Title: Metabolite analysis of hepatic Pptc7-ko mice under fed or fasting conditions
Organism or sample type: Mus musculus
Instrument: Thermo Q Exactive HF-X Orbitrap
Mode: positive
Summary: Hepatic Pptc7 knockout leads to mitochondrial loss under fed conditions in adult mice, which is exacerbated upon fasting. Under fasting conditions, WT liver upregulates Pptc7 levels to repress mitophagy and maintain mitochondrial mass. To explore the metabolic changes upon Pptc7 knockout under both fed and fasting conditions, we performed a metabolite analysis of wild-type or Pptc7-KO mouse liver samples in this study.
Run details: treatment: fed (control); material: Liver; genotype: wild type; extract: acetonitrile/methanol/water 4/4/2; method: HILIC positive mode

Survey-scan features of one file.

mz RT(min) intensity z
229.1180 11.60 5.2e5 -
234.0246 11.60 5.1e5 -
130.0862 11.60 4.3e5 -
780.5305 11.60 3.5e5 1
83.0496 11.60 2.9e5 -
320.1698 11.60 2.4e6 1
247.0935 11.60 1.8e6 1
120.0656 11.60 1.7e6 -
727.1222 11.60 1.1e6 1
346.0403 11.60 8.5e5 -
687.1162 11.60 5.4e5 -
247.1284 11.60 4.1e5 -
336.1398 11.60 3.8e5 -
575.0999 11.60 3.6e5 -
446.0834 11.60 3.1e5 -
749.1033 11.60 3.0e5 -
214.1070 11.61 1.5e6 -
442.0421 11.61 5.0e5 1
157.0969 11.61 3.9e5 -
506.0056 11.61 2.9e5 -
374.1569 11.61 2.8e5 -
340.1596 11.63 6.8e5 -
98.9842 11.63 4.4e5 -
218.9841 11.63 4.0e5 -
299.1207 11.64 8.3e5 -
338.0299 11.64 5.3e5 -
247.1652 11.64 4.6e5 -
289.1133 11.64 3.8e5 -
643.1490 11.64 3.1e5 -
336.1647 11.65 2.6e6 1
234.0527 11.65 1.2e6 -
257.0981 11.65 8.7e5 -
190.1435 11.65 6.9e5 -
621.1672 11.65 4.5e5 -
318.0759 11.66 1.1e6 -
326.1233 11.66 7.2e5 -
298.1405 11.66 3.5e5 -
305.1442 11.66 2.9e5 -
184.0731 11.67 3.7e6 1
257.8384 11.67 1.9e6 -
414.0640 11.67 1.4e6 1
400.0507 11.67 1.0e6 -
221.0179 11.67 9.2e5 -
266.1055 11.67 8.7e5 -
86.0968 11.67 7.6e5 -
166.0262 11.67 4.9e5 -
380.1546 11.67 3.9e5 -
635.1695 11.67 2.9e5 -
355.1423 11.67 2.9e5 -
657.1525 11.67 2.8e5 -
232.1542 11.67 2.8e5 -
537.1946 11.68 2.9e6 1
258.3792 11.68 2.4e6 1
296.0657 11.68 1.9e6 1
124.9995 11.68 1.8e6 -
243.0261 11.68 1.4e6 -
140.0106 11.68 5.8e5 -
362.0828 11.68 4.7e5 -
240.0990 11.68 4.3e5 -
555.1966 11.68 3.2e5 -
378.0687 11.68 3.0e5 -
257.8461 11.69 7.2e5 -
131.0815 11.69 3.5e5 -
256.0077 11.69 3.5e5 -
263.1238 11.69 3.2e5 -
260.2380 11.69 2.9e5 -
374.1441 11.70 7.2e5 -
86.0969 11.70 6.2e5 -
175.1077 11.71 3.2e5 -
344.1464 11.73 2.8e6 1
354.1388 11.73 1.6e6 -
142.9480 11.73 1.2e6 -
104.9926 11.73 1.2e6 -
262.9061 11.73 3.9e5 -
205.0819 11.73 3.2e5 -
229.1544 11.74 2.2e6 1
130.0499 11.74 1.9e6 -
142.0862 11.74 1.4e6 1
191.0660 11.74 9.7e5 -
708.5108 11.74 7.3e5 1
146.0187 11.74 6.6e5 -
183.9744 11.74 6.3e5 -
159.1126 11.74 5.1e5 -
415.2109 11.74 2.8e5 1
231.0973 11.75 3.3e6 1
105.0426 11.76 2.8e6 1
689.2102 11.76 3.7e5 -
225.0156 11.77 2.5e6 1
283.0185 11.77 1.9e6 1
357.2126 11.77 1.4e6 -
556.1373 11.77 8.6e5 1
140.0106 11.77 7.7e5 -
261.4178 11.77 7.3e5 -
444.0310 11.77 7.1e5 -
260.8674 11.77 7.0e5 -
272.0170 11.77 6.9e5 -
339.1212 11.77 5.7e5 1
460.2689 11.77 5.3e5 1
369.2127 11.77 5.3e5 1
129.1022 11.77 4.7e5 -
309.1286 11.77 4.5e5 1
654.1854 11.77 4.1e5 1
262.1806 11.77 3.8e5 -
305.0006 11.77 3.5e5 -
215.1388 11.77 3.4e5 -
748.2981 11.77 3.2e5 1
127.0390 11.78 1.8e6 1
278.0630 11.78 1.2e6 -
108.0559 11.78 9.9e5 -
229.1181 11.78 8.6e5 1
207.0051 11.78 8.1e5 -
314.1358 11.78 7.2e5 -
98.9845 11.78 6.3e5 -
464.0810 11.78 3.7e5 -
360.1412 11.79 6.3e5 -
429.1862 11.79 5.3e5 1
120.0809 11.79 3.3e5 -
96.0448 11.79 3.0e5 -
213.1231 11.79 2.9e5 -
249.1442 11.79 2.9e5 -
138.0579 11.81 2.1e6 1
511.0961 11.81 9.9e5 1
691.0608 11.81 8.5e5 1
286.1393 11.81 4.1e5 -
199.0010 11.81 3.0e5 -
120.0476 11.82 7.6e5 -
130.0862 11.82 5.1e5 -
307.0827 11.83 2.6e6 2
170.0922 11.83 1.7e6 1
673.0703 11.83 9.9e5 1
360.1284 11.83 7.0e5 -
527.0699 11.83 4.5e5 -
110.0715 11.84 3.5e6 1
100.0873 11.84 2.8e6 -
250.0507 11.84 6.9e5 -
241.1544 11.84 5.3e5 1
280.1386 11.84 4.5e5 -
568.1373 11.84 4.3e5 1
199.9988 11.84 4.0e5 -
242.1148 11.84 3.4e5 -
565.1374 11.84 3.2e5 1
296.0656 11.85 3.0e6 1
134.0811 11.85 1.4e6 -
744.0815 11.85 1.2e6 1
707.0338 11.85 1.1e6 1
130.0862 11.85 9.7e5 -
484.1162 11.85 7.8e5 1
247.1285 11.85 5.2e5 -
561.1970 11.85 4.2e5 1
231.1700 11.86 1.7e6 1
105.0426 11.86 1.5e6 -
225.2071 11.86 8.4e5 1
673.0966 11.86 8.3e5 1
689.0702 11.87 1.5e6 1
727.0260 11.87 6.6e5 1
711.0543 11.87 3.9e5 1
158.9218 11.88 6.6e5 -
96.9281 11.89 5.1e5 -
311.1014 11.92 7.1e5 1
349.0575 11.92 3.0e5 -
291.1294 11.94 5.1e5 -
176.8938 11.95 7.1e5 -
152.0219 11.96 5.3e5 -
156.0420 11.97 9.9e5 1
200.0681 11.97 4.7e5 -
81.9884 11.98 2.2e6 -
96.9281 11.98 1.4e6 -
231.9882 11.98 5.9e5 -
138.9194 11.98 4.7e5 -
492.0195 11.98 3.5e5 -
250.0507 11.99 1.9e6 1
394.0424 11.99 1.1e6 1
141.9126 11.99 6.7e5 -
446.7619 11.99 3.5e5 -
121.0164 11.99 2.9e5 -
335.8679 12.00 1.2e6 1
310.8285 12.00 9.0e5 -
214.8497 12.00 8.9e5 -
484.7935 12.00 8.9e5 1
408.8054 12.00 7.6e5 -
318.8783 12.00 7.4e5 -
386.8164 12.00 6.1e5 1
531.8234 12.00 5.5e5 -
239.8895 12.00 4.8e5 -
348.8064 12.00 4.5e5 -
582.7162 12.00 4.5e5 -
629.7999 12.00 4.0e5 1
532.8246 12.00 3.7e5 -
114.8928 12.00 3.5e5 -
506.7823 12.00 3.5e5 -
642.7374 12.00 3.3e5 -
680.6940 12.00 3.1e5 -
704.4123 12.00 3.1e5 -
584.7696 12.00 3.1e5 -
288.8395 12.00 3.0e5 -
252.8819 12.00 3.0e5 -
454.1704 12.00 3.0e5 -
484.7393 12.00 3.0e5 -
166.9506 12.00 2.9e5 -
570.7808 12.00 2.9e5 -
312.8265 12.00 2.9e5 -
372.8288 12.01 2.6e6 1
96.9281 12.01 1.7e6 -
724.8014 12.01 1.7e6 1
470.8057 12.01 1.2e6 1
112.8959 12.01 1.1e6 -
532.8445 12.01 1.0e6 1
822.7782 12.01 5.9e5 1
582.7705 12.01 5.9e5 -
486.8369 12.01 5.5e5 -
392.9058 12.01 5.2e5 -
220.9012 12.01 5.2e5 -
799.3855 12.01 5.1e5 1
446.7827 12.01 4.6e5 -
778.7240 12.01 4.3e5 -
294.9291 12.01 4.2e5 -
680.7469 12.01 4.1e5 -
668.7592 12.01 3.6e5 -
780.7228 12.01 3.2e5 -
920.7547 12.01 3.1e5 -
320.8762 12.01 2.9e5 -
336.8892 12.02 1.9e6 1
237.8913 12.02 1.9e6 -
238.9130 12.02 1.7e6 -
140.9362 12.02 1.1e6 -
666.7588 12.02 6.2e5 -
433.8452 12.02 5.9e5 1
568.7809 12.02 4.5e5 -
235.1505 12.02 3.5e5 -
764.7368 12.02 3.0e5 -
778.6701 12.02 3.0e5 -
250.8839 12.03 1.3e6 -
334.8731 12.03 9.0e5 -
434.8665 12.03 7.4e5 -
630.8254 12.03 5.4e5 1
530.8266 12.03 4.8e5 -
308.8495 12.03 4.0e5 -
650.7851 12.03 3.4e5 -
453.1668 12.04 1.1e6 -
374.8267 12.04 9.1e5 -
544.7603 12.04 6.2e5 -
486.7916 12.04 3.7e5 -
337.8659 12.04 3.5e5 -
137.3332 12.04 3.3e5 -
516.8703 12.04 3.1e5 -
136.5490 12.04 3.1e5 -
392.8316 12.04 2.9e5 -
808.8026 12.04 2.9e5 -
610.8506 12.05 3.5e6 1
708.8276 12.05 1.1e6 1
703.4126 12.05 7.5e5 -
122.9246 12.05 6.3e5 -
348.0272 12.05 5.1e5 -
806.8040 12.05 4.6e5 -
552.8089 12.05 4.1e5 -
418.8927 12.05 3.9e5 -
192.9064 12.05 3.7e5 -
310.8503 12.05 3.5e5 -
417.8714 12.05 3.3e5 -
566.7962 12.05 3.2e5 -
456.8300 12.05 3.1e5 -
748.7620 12.05 3.1e5 -
470.8631 12.05 3.0e5 -
652.7842 12.05 2.8e5 -
488.8346 12.05 2.8e5 -
594.8767 12.06 1.8e6 1
356.8549 12.06 1.2e6 -
104.9925 12.06 9.0e5 -
454.8315 12.06 6.9e5 -
692.8534 12.06 6.6e5 1
320.9152 12.06 4.9e5 -
790.8298 12.06 3.9e5 -
358.8529 12.06 3.7e5 -
302.9044 12.06 3.3e5 -
201.9336 12.07 3.7e5 -
796.5229 12.07 3.0e5 1
496.8998 12.08 3.6e6 1
214.0837 12.08 1.3e6 1
274.9092 12.09 2.2e6 1
578.9028 12.09 1.4e6 1
438.8577 12.09 5.7e5 -
319.8942 12.09 5.6e5 -
676.8796 12.09 5.4e5 -
536.8346 12.09 3.9e5 -
480.9260 12.10 3.0e6 1
221.9174 12.10 3.9e5 -
294.8545 12.10 3.2e5 -
162.8993 12.11 1.0e6 -
176.1279 12.11 7.0e5 1
340.8810 12.12 1.3e6 -
196.8777 12.12 1.3e6 -
660.9058 12.12 5.1e5 1
520.8608 12.12 3.8e5 -
342.8788 12.12 2.9e5 -
258.9355 12.13 2.2e6 1
324.9071 12.13 2.0e6 1
562.9291 12.13 1.7e6 1
158.9219 12.13 1.3e6 -
161.9926 12.13 1.2e6 -
422.8839 12.13 7.5e5 -
644.9318 12.13 7.3e5 1
504.8868 12.13 5.7e5 -
586.8895 12.13 4.7e5 -
303.9204 12.13 3.8e5 -
278.8806 12.13 3.7e5 -
602.8640 12.13 3.1e5 -
78.9562 12.14 1.8e6 -
180.9037 12.15 1.3e6 -
123.9408 12.15 7.0e5 -
105.0624 12.15 3.5e5 -
406.9101 12.16 8.4e5 -
146.9254 12.16 4.8e5 -
270.9562 12.16 3.1e5 -
726.9348 12.16 3.0e5 -
242.9616 12.17 3.3e6 1
308.9331 12.17 3.2e6 1
546.9551 12.17 2.4e6 1
612.9841 12.17 1.7e6 1
472.9393 12.17 1.0e6 -
628.9580 12.17 1.0e6 1
685.4347 12.17 8.2e5 1
694.9868 12.17 6.8e5 1
570.9161 12.17 6.6e5 1
488.9133 12.17 6.3e5 -
710.9609 12.17 5.6e5 1
636.9456 12.17 5.4e5 1
262.9067 12.17 5.2e5 -
205.9436 12.17 4.9e5 -
652.9189 12.17 4.5e5 -
776.9900 12.17 3.4e5 -
280.0916 12.17 3.3e5 -
761.0155 12.19 4.5e5 -
200.0405 12.19 2.8e5 -
292.9591 12.20 3.6e6 1
597.0102 12.20 2.3e6 1
228.0216 12.20 2.3e6 1
374.9622 12.20 1.7e6 1
390.9361 12.20 1.5e6 1
164.9299 12.20 1.4e6 -
142.9480 12.20 1.4e6 -
456.9652 12.20 1.2e6 -
679.0130 12.20 1.0e6 1
554.9423 12.20 8.9e5 -
271.9725 12.20 7.5e5 -
287.9464 12.20 7.2e5 -
620.9716 12.20 5.9e5 1
254.9825 12.20 5.2e5 -
702.9745 12.20 3.5e5 -
107.9671 12.21 9.0e5 -
189.9696 12.21 5.8e5 -
538.9685 12.22 9.1e5 -
246.9328 12.22 4.7e5 -
250.9487 12.22 3.7e5 -
369.9495 12.22 2.9e5 -
183.9744 12.23 7.2e5 -
148.9932 12.23 6.7e5 -
168.0993 12.23 4.1e5 -
270.9772 12.23 3.9e5 -
266.9226 12.23 3.7e5 -
214.0472 12.24 2.9e5 -
344.9839 12.25 4.4e5 -
222.0047 12.25 4.2e5 -
262.9814 12.25 4.1e5 -
81.9884 12.27 4.7e5 -
169.9856 12.27 4.3e5 -
185.9596 12.27 3.8e5 -
191.0401 12.27 3.6e5 -
214.0061 12.27 3.5e5 -
201.9335 12.27 3.1e5 -
94.9300 12.30 6.4e5 -
389.1313 12.38 5.0e5 1
223.0744 12.45 4.7e5 1
101.0713 12.46 5.0e5 -
86.9091 12.48 3.1e6 -
255.1005 12.49 8.9e5 1
124.0870 12.49 7.5e5 -
125.9378 12.49 7.4e5 -
118.0864 12.49 5.5e5 -
162.1121 12.49 4.8e5 1
288.2891 12.49 3.4e5 1
127.9352 12.49 3.2e5 -
134.1175 12.50 8.9e5 -
111.0919 12.50 3.9e5 -
680.4793 12.50 2.9e5 -
104.1073 12.55 1.8e6 -
74.0970 12.55 1.3e6 -
182.1147 12.57 8.1e5 -
161.1302 12.58 2.5e6 1
159.6381 12.58 1.2e6 -
160.6302 12.58 1.1e6 -
238.1104 12.58 2.8e5 -
101.0600 12.59 2.0e6 1
181.0281 12.62 2.2e6 -
272.0171 12.62 7.1e5 -
663.4528 12.63 1.6e6 -
225.2070 12.63 6.2e5 -
222.0546 12.63 5.7e5 -
335.0632 12.63 3.5e5 -
274.0125 12.63 2.8e5 -
104.1073 12.64 1.6e6 -
